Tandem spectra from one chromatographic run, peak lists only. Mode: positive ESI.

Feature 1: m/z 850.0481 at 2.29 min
808.001;100%
809.008;31%
850.052;28%
299.932;9%
227.921;7%
451.952;7%
245.934;6%
319.931;6%
676.993;6%
228.908;5%
810.012;5%
410.915;5%
236.961;5%
185.958;5%
675.986;4%
183.951;4%
259.944;4%
329.978;4%
340.933;4%
695.982;4%
115.038;4%
359.941;4%
83.022;4%
153.976;4%
442.825;4%
449.904;4%
357.950;4%
470.962;4%

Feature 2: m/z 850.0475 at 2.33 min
807.999;100%
850.051;15%
675.991;13%
809.000;12%
245.932;6%
635.967;6%
236.958;6%
140.074;4%
359.936;4%
411.944;4%
320.911;4%
471.971;4%
664.834;4%
625.769;4%
563.964;4%
543.972;4%
185.946;3%
248.920;3%
239.960;3%
249.895;3%
254.980;3%
676.992;3%

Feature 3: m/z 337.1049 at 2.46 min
337.110;100%
265.091;21%
157.089;19%
262.924;18%
264.131;17%
311.895;16%
215.084;16%
222.017;15%
281.128;15%
95.085;14%
243.015;14%
173.016;14%
266.988;13%
118.998;12%
139.040;12%
187.039;10%
291.044;10%
302.973;10%
335.163;10%
270.957;9%
264.957;9%
146.078;8%
332.930;8%
316.986;5%

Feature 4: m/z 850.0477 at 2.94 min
808.001;100%
809.007;22%
850.046;22%
205.099;16%
188.073;11%
438.990;9%
447.139;9%
189.074;9%
675.977;7%
277.964;6%
475.056;6%
245.939;6%
697.002;6%
248.915;6%
333.063;6%
543.965;6%
696.002;5%
515.555;5%
707.190;5%
146.062;5%
451.945;5%
159.092;5%
130.064;4%
235.947;4%
250.006;4%
522.009;4%
232.926;4%
244.926;4%

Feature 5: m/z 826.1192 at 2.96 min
622.030;100%
188.071;37%
205.098;21%
623.028;14%
146.062;8%
540.000;7%
558.012;5%
206.103;5%
189.073;5%
413.967;5%
393.969;4%
144.080;3%
455.987;3%

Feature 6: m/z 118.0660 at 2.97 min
118.065;100%
91.054;10%
99.044;1%
87.045;1%

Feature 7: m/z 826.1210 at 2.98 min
622.026;100%
188.072;42%
205.097;39%
623.034;13%
146.061;12%
206.099;6%
540.003;5%
624.037;4%
170.061;3%
558.007;3%
160.073;3%
269.939;3%
227.926;3%

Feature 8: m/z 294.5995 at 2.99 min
84.046;100%
130.050;85%
122.073;43%
286.088;31%
283.128;16%
263.085;15%
281.111;14%
124.090;13%
142.048;13%
115.023;12%
248.075;12%
231.050;11%
282.116;11%
265.062;10%
257.088;10%
167.100;10%
263.247;10%
243.040;9%
76.038;9%
240.083;9%
144.053;8%
162.024;8%
181.019;8%
97.025;8%
254.079;7%
266.042;7%
253.113;7%
265.205;7%

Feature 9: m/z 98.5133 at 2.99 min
96.008;100%
80.974;41%

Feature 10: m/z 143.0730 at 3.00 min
143.073;100%
115.057;17%
114.028;8%
128.040;8%
113.965;7%
127.044;7%
114.107;7%
85.031;7%
91.054;6%
116.060;6%
117.063;6%
101.022;5%
131.969;5%

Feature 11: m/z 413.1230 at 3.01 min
136.062;100%
413.127;24%
97.029;18%
242.050;13%
214.049;7%
136.933;7%
137.064;7%
162.025;7%
172.040;6%
130.049;6%
227.084;5%
179.106;5%
228.977;5%
188.077;5%
159.098;4%
221.083;4%
131.069;4%
261.040;4%
193.000;3%
219.032;3%
132.057;3%
174.999;3%
207.068;3%
274.893;3%
243.941;3%
395.340;3%
205.095;3%

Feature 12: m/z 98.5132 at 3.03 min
96.009;100%
97.009;46%
87.004;45%
82.999;40%
80.977;25%

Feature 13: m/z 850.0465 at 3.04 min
808.000;100%
809.002;22%
676.011;12%
228.911;6%
558.950;6%
188.071;6%
655.960;6%
754.892;6%
563.962;5%
284.905;5%
608.954;5%
790.955;5%
808.090;4%
483.108;4%
369.948;4%
227.929;4%
245.941;4%
253.990;4%
357.954;4%
431.948;4%
670.383;4%
807.860;4%
167.941;4%
205.100;4%
259.062;4%
548.155;4%
169.951;4%
197.028;4%

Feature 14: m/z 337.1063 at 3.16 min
337.105;100%
162.056;45%
189.088;16%
163.057;14%
286.944;14%
335.174;14%
181.087;13%
190.086;10%
181.906;9%
147.078;9%
216.031;9%
307.080;9%
182.086;8%
238.996;8%
84.042;8%
146.973;8%
255.020;8%
319.115;8%
82.943;8%
205.094;8%
261.118;8%
268.988;7%
274.003;7%
335.128;7%
125.058;7%
128.984;7%
154.940;7%
181.159;6%

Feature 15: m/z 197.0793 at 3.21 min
197.080;100%
123.042;50%
171.064;22%
158.093;22%
103.027;17%
118.919;16%
150.003;16%
178.002;15%
106.028;14%
108.040;14%
180.205;14%
106.992;14%
129.102;13%
131.006;13%
113.948;13%
120.954;12%
177.956;12%
137.062;12%
141.052;12%
174.968;12%
105.064;9%
180.883;8%
180.068;6%

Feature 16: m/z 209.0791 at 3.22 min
209.077;100%
149.061;27%
104.033;17%
84.960;17%
111.007;15%
130.031;15%
189.015;14%
107.089;14%
153.035;13%
169.019;12%
191.065;12%
135.082;12%
167.006;12%
191.026;12%
202.980;11%
131.001;10%
109.969;9%
149.130;9%
125.988;9%
152.016;7%

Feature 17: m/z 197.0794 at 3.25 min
197.079;100%
110.013;13%
163.042;13%
125.021;13%
181.122;12%
134.005;10%
164.018;10%
123.044;8%
182.916;8%
97.064;8%
107.049;8%
160.992;7%
161.031;7%
149.954;7%
83.013;6%
164.901;6%
146.976;6%

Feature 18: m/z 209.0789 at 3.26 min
209.079;100%
84.962;11%
105.035;11%
184.971;10%
192.066;10%
152.044;10%
125.985;9%
86.097;9%
187.974;9%
191.076;9%
110.975;8%
123.040;8%
117.070;7%
188.028;7%
111.005;7%
173.027;7%
141.956;6%
181.957;6%
100.992;6%
129.106;6%
183.026;5%
174.983;4%
188.921;4%
167.002;3%

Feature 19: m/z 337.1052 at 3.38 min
337.106;100%
149.054;38%
173.103;24%
201.021;21%
228.047;20%
130.056;20%
225.048;20%
247.140;19%
328.199;18%
318.152;18%
335.196;17%
302.988;15%
188.924;14%
121.067;14%
135.083;14%
91.042;13%
265.030;13%
320.131;13%
190.059;13%
225.024;12%
245.115;12%
218.991;10%
164.053;9%
172.865;7%
257.178;5%

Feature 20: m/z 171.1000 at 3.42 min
171.100;100%
128.987;21%
147.000;17%
109.063;13%
110.977;13%
115.074;11%
95.025;11%
108.079;9%
114.974;8%
131.932;7%
128.070;7%
165.003;7%
110.067;6%
149.939;6%
105.032;6%
132.004;4%

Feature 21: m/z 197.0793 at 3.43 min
197.080;100%
136.928;21%
123.042;15%
169.065;13%
165.023;12%
137.060;10%
141.057;10%
129.073;10%
161.047;10%
158.003;9%
83.049;8%
103.942;7%
154.967;7%
173.028;7%
176.012;7%
154.943;6%
138.970;5%
178.053;5%
180.068;5%
136.903;4%
195.092;4%
173.979;3%

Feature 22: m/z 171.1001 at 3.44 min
171.100;100%
150.017;17%
165.008;13%
102.973;9%
128.991;9%
149.046;8%
120.025;8%
100.990;8%
128.951;8%
136.938;8%
112.053;6%
119.004;6%
119.993;6%
148.125;6%
153.051;6%
132.000;5%
148.037;5%
96.071;5%
111.086;5%
88.051;5%
141.084;5%
147.989;5%
167.042;5%
149.975;4%
84.961;4%
145.107;3%
79.019;3%

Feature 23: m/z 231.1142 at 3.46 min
231.112;100%
214.110;22%
183.020;22%
213.102;22%
190.999;20%
157.093;18%
162.972;18%
170.076;18%
173.076;17%
186.095;16%
148.038;15%
196.074;15%
188.102;15%
115.959;14%
156.079;14%
167.072;14%
171.060;14%
114.053;14%
168.917;14%
130.967;14%
150.058;14%
215.108;14%
189.112;13%
97.064;13%
205.005;12%
144.011;12%
229.148;10%
111.079;10%

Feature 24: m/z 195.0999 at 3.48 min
195.098;100%
135.046;56%
177.998;24%
154.938;21%
134.031;16%
137.058;14%
142.978;13%
169.021;11%
98.983;10%
104.956;10%
154.969;10%
130.068;9%
132.904;9%
166.009;9%
177.011;9%
137.095;8%
83.011;8%
106.067;8%
136.906;8%
141.082;7%
138.066;6%
109.958;6%
183.042;5%
118.917;3%

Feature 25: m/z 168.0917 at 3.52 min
168.092;100%
84.960;75%
125.990;16%
121.051;15%
111.041;13%
112.048;13%
109.064;13%
144.007;12%
123.083;11%
145.059;8%
157.060;8%
125.028;7%
128.985;7%
149.956;7%
162.011;6%
115.009;6%
157.015;6%
120.977;6%
151.126;6%
102.969;5%
148.023;5%
165.008;5%
139.122;5%
116.002;5%
132.060;5%
150.116;4%

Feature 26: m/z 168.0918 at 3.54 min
84.961;100%
168.093;100%
121.052;33%
143.997;25%
107.072;22%
75.071;21%
127.077;19%
94.039;17%
111.045;16%
128.041;16%
80.940;15%
110.974;15%
100.988;14%
125.985;14%
141.096;13%
105.962;12%
137.060;11%
150.117;11%
125.967;11%
165.042;11%
91.048;9%
125.035;5%

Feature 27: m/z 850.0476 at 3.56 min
808.003;100%
809.001;22%
850.053;12%
451.950;8%
404.830;7%
226.916;7%
248.919;7%
223.095;7%
675.980;6%
612.851;6%
713.973;6%
679.520;5%
759.859;5%
267.148;5%
496.040;5%
657.024;5%
709.852;5%
357.924;5%
708.433;4%
232.920;4%
264.934;4%
351.960;4%
404.984;4%
431.947;4%
208.926;4%
246.926;4%
584.950;4%
153.990;4%

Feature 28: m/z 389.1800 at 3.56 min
389.180;100%
91.054;12%
76.043;11%
101.060;11%
194.087;10%
197.077;10%
171.100;9%
371.109;7%
86.099;7%
216.886;7%
287.116;7%
132.943;7%
129.054;6%
298.091;6%
330.009;6%
290.989;6%
335.096;6%
214.925;6%
287.038;6%
383.925;6%
137.051;6%
195.053;5%
122.068;5%
348.016;5%
243.914;5%
149.057;5%
181.085;5%
200.086;5%

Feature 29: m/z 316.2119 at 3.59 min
316.212;100%
102.093;49%
123.119;29%
103.092;11%
84.080;10%
192.076;10%
112.992;9%
138.991;9%
223.099;8%
165.068;8%
135.084;7%
140.992;7%
85.036;7%
126.063;7%
156.075;7%
149.059;7%
250.957;7%
93.072;6%
184.170;6%
123.052;6%
133.048;6%
223.059;6%
187.078;6%
250.040;6%
252.103;6%
136.935;6%
150.971;6%
174.054;6%

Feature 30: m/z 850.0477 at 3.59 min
808.000;100%
808.994;15%
245.938;12%
675.968;10%
212.913;10%
850.049;10%
317.942;8%
234.959;6%
317.974;6%
246.921;6%
471.959;6%
166.027;5%
561.964;5%
251.086;5%
175.984;5%
366.911;5%
690.108;5%
277.920;5%
523.960;5%
229.004;5%
299.930;5%
451.997;4%
339.932;4%
627.019;4%
337.951;4%
623.939;4%
469.964;4%
527.063;4%

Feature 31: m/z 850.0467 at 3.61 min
808.003;100%
245.936;28%
850.056;25%
808.999;21%
248.916;18%
807.920;13%
807.194;13%
247.935;12%
319.939;12%
452.969;11%
360.929;10%
601.009;10%
318.928;9%
543.979;9%
719.892;9%
584.937;9%
696.005;9%
293.016;9%
675.977;9%
232.971;8%
315.114;8%
522.088;8%
672.978;8%
726.514;8%
135.014;8%
339.942;8%
442.929;8%
490.394;8%

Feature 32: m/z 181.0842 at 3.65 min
181.086;100%
159.968;75%
113.963;39%
141.961;33%
137.096;28%
138.042;22%
97.966;21%
165.087;18%
100.991;18%
166.053;18%
123.971;16%
131.971;15%
81.032;15%
123.041;15%
147.004;15%
171.007;15%
136.981;14%
123.077;13%
139.924;13%
135.055;11%
139.966;11%
138.931;9%
146.974;8%
163.137;8%
158.973;7%
146.006;5%

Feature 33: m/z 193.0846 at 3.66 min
193.085;100%
135.043;26%
136.046;16%
181.059;16%
123.968;14%
141.971;13%
167.028;12%
169.981;12%
76.040;11%
99.046;11%
151.958;11%
171.036;11%
137.085;11%
164.949;11%
109.941;10%
156.002;10%
148.074;9%
136.077;9%
147.005;9%
149.085;9%
117.093;9%
133.095;8%
113.091;8%
128.985;8%
102.969;7%
133.958;6%
165.026;6%
133.022;5%

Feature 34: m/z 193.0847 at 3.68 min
193.084;100%
135.044;18%
174.059;14%
117.087;13%
180.041;12%
151.006;12%
97.068;11%
153.948;11%
188.023;10%
169.978;10%
146.998;10%
160.953;10%
152.043;10%
168.946;10%
156.063;9%
170.918;9%
125.062;9%
169.067;9%
151.939;8%
170.963;8%
89.057;8%
132.041;8%
173.002;8%
77.007;8%
115.966;8%
110.974;7%
146.058;7%
121.957;7%

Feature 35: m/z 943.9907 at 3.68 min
943.985;100%
742.455;27%
333.163;23%
186.053;22%
402.963;21%
777.462;20%
488.991;20%
707.846;19%
420.917;19%
603.630;18%
566.786;17%
420.785;17%
438.412;17%
462.863;17%
772.840;17%
243.941;16%
249.915;16%
334.728;16%
423.001;16%
263.124;16%
217.056;15%
290.060;15%
393.895;15%
897.506;15%
91.041;15%
494.913;14%
569.692;14%
729.439;14%

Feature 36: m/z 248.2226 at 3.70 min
106.086;100%
248.224;81%
107.089;15%
192.157;11%
226.042;7%
195.020;6%
99.080;6%
127.071;6%
164.957;6%
185.110;5%
200.989;5%
138.039;5%
158.047;5%
151.074;5%
223.062;5%
245.048;5%
229.059;4%
131.078;4%
137.914;4%
144.048;4%
214.979;4%
216.140;4%
174.149;4%
183.020;4%
171.011;4%
195.099;4%
237.027;4%
88.077;4%

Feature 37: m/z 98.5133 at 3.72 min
87.007;100%
77.999;98%
95.010;60%
88.032;38%

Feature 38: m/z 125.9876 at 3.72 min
84.960;100%
113.030;19%
112.031;14%
116.962;14%
119.000;13%

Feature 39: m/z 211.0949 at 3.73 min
211.097;100%
123.044;29%
105.035;19%
125.988;17%
151.091;17%
120.078;17%
165.008;16%
201.053;16%
130.944;15%
190.089;14%
131.051;13%
144.043;13%
141.029;13%
149.058;13%
97.962;13%
89.062;12%
195.907;12%
81.070;11%
186.933;11%
124.044;11%
137.131;11%
178.924;11%
123.124;10%
136.932;10%
185.059;10%
84.961;10%
133.071;10%
142.980;10%

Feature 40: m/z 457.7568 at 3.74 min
442.240;100%
335.191;60%
229.121;53%
228.132;26%
173.049;24%
344.201;24%
101.070;21%
118.087;21%
279.005;21%
169.114;19%
182.045;19%
370.265;19%
86.099;18%
151.068;17%
170.117;17%
399.187;17%
233.967;16%
84.042;15%
389.658;15%
131.048;14%
183.118;14%
399.213;14%
149.013;13%
200.077;13%
360.071;13%
197.103;13%
343.697;13%
226.951;13%

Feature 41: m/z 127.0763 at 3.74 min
127.075;100%
84.961;48%
110.974;32%
113.027;22%
116.031;19%
93.023;16%
97.030;16%
79.016;14%
99.083;14%
118.999;13%
110.061;12%
98.995;11%
109.066;10%
102.973;6%

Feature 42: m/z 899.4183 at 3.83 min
899.431;100%
220.990;39%
274.106;38%
189.093;36%
171.085;33%
661.324;33%
547.914;32%
199.079;31%
381.155;31%
639.940;29%
372.003;29%
380.319;29%
715.859;27%
509.864;27%
584.899;27%
83.021;26%
203.101;25%
340.144;25%
742.854;25%
528.437;25%
653.510;25%
864.323;24%
211.154;24%
217.079;24%
848.385;24%
120.082;23%
692.515;23%
724.105;23%

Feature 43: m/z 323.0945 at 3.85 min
323.094;100%
160.035;11%
321.167;10%
212.025;9%
250.228;9%
234.047;8%
277.128;8%
280.134;8%
176.055;8%
207.061;8%
183.022;7%
209.866;7%
284.014;7%
240.047;7%
252.031;6%
131.069;6%
239.051;6%
294.088;6%
316.120;6%
245.068;6%
265.181;6%
158.045;6%
197.081;5%
242.946;5%
122.071;5%
135.005;5%
233.056;5%
203.045;5%

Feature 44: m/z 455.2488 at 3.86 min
455.245;100%
133.087;46%
305.156;38%
89.063;28%
175.100;24%
155.072;22%
227.040;22%
446.250;20%
217.112;20%
243.127;18%
331.212;18%
158.099;17%
450.694;17%
326.107;16%
368.203;16%
199.087;15%
210.116;15%
178.120;14%
263.090;14%
297.053;14%
125.060;14%
288.170;14%
75.063;13%
219.038;13%
187.024;13%
341.141;13%
86.096;13%
171.074;13%

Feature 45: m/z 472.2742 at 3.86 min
455.250;100%
456.250;12%
109.031;8%
457.264;7%
155.067;7%
85.041;7%
200.105;7%
201.928;7%
299.108;7%
216.960;6%
353.143;6%
271.123;6%
283.175;6%
164.036;6%
301.095;6%
89.062;6%
87.041;5%
111.046;5%
285.938;5%
100.049;5%
178.072;5%
277.052;5%
298.010;5%
385.063;5%
402.251;5%
125.066;5%
255.057;5%
99.044;5%

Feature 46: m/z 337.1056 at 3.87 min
337.107;100%
165.092;19%
225.008;15%
229.101;14%
210.949;13%
234.120;12%
150.968;11%
250.858;11%
101.056;11%
139.009;11%
265.088;11%
193.012;10%
230.079;10%
233.133;10%
156.986;10%
193.078;9%
251.139;9%
157.013;9%
241.079;9%
259.076;9%
218.080;9%
277.062;8%
299.074;8%
317.088;8%
265.051;8%
98.988;7%
186.921;7%
205.089;7%

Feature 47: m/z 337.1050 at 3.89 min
337.107;100%
335.150;17%
330.664;15%
227.053;13%
254.877;12%
179.072;12%
218.856;12%
264.056;12%
321.203;11%
200.858;11%
178.048;11%
117.070;10%
295.022;10%
170.997;10%
259.077;10%
312.984;10%
301.050;9%
317.071;9%
139.007;9%
153.995;9%
232.050;9%
197.052;9%
183.067;8%
255.062;8%
98.978;8%
237.922;8%
277.902;8%
311.345;8%

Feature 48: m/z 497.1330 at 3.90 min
275.070;100%
130.052;61%
350.099;59%
189.035;33%
351.109;22%
453.147;21%
148.038;20%
423.095;20%
453.201;20%
401.027;19%
229.065;17%
276.083;16%
331.210;15%
273.695;15%
184.957;13%
321.109;12%
321.022;12%
332.092;12%
251.078;11%
306.364;11%
318.856;11%
445.015;11%
155.076;11%
162.028;11%
359.979;11%
480.250;11%
406.992;10%
448.183;10%

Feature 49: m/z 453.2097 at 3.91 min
453.209;100%
451.214;39%
372.650;19%
251.068;13%
102.060;13%
363.024;13%
218.074;12%
337.974;12%
155.087;11%
347.012;11%
443.447;11%
200.122;11%
209.134;11%
240.924;11%
285.129;11%
393.295;11%
397.032;11%
269.139;10%
218.986;10%
255.071;10%
260.941;10%
354.914;10%
201.989;10%
205.927;10%
313.215;10%
394.205;10%
317.931;9%
318.074;9%

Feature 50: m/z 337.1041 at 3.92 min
337.103;100%
238.059;19%
246.080;19%
241.984;18%
288.930;18%
284.041;16%
184.004;15%
248.039;15%
251.016;14%
210.035;13%
245.991;13%
289.928;13%
210.896;12%
121.063;12%
173.962;12%
189.058;12%
258.149;11%
136.120;11%
157.026;11%
292.106;11%
187.024;11%
247.064;11%
118.918;10%
232.094;10%
294.081;10%
186.958;9%
295.896;9%
169.021;9%

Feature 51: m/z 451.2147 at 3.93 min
451.213;100%
277.044;15%
278.096;14%
393.207;11%
171.988;11%
187.135;11%
398.851;9%
394.215;9%
273.909;9%
369.997;8%
240.980;7%
136.933;7%
165.928;7%
398.094;7%
416.140;7%
399.483;6%
429.458;6%
121.065;6%
185.974;6%
262.975;6%
286.042;6%
167.020;6%
243.082;6%
231.976;6%
273.991;6%
169.019;5%
245.158;5%
138.054;5%

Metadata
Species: Mus musculus
Acquired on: maXis 4G
Preparation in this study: Plasma extracted with the blood plasma SOP; analysed by untargeted LC-MS/MS on a maXis 4G QTOF.
Group: specific-pathogen-free mouse
Data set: Nobel twin study blood plasma
Tags: blood, serum, twins, NAFLD, Cirrhosis
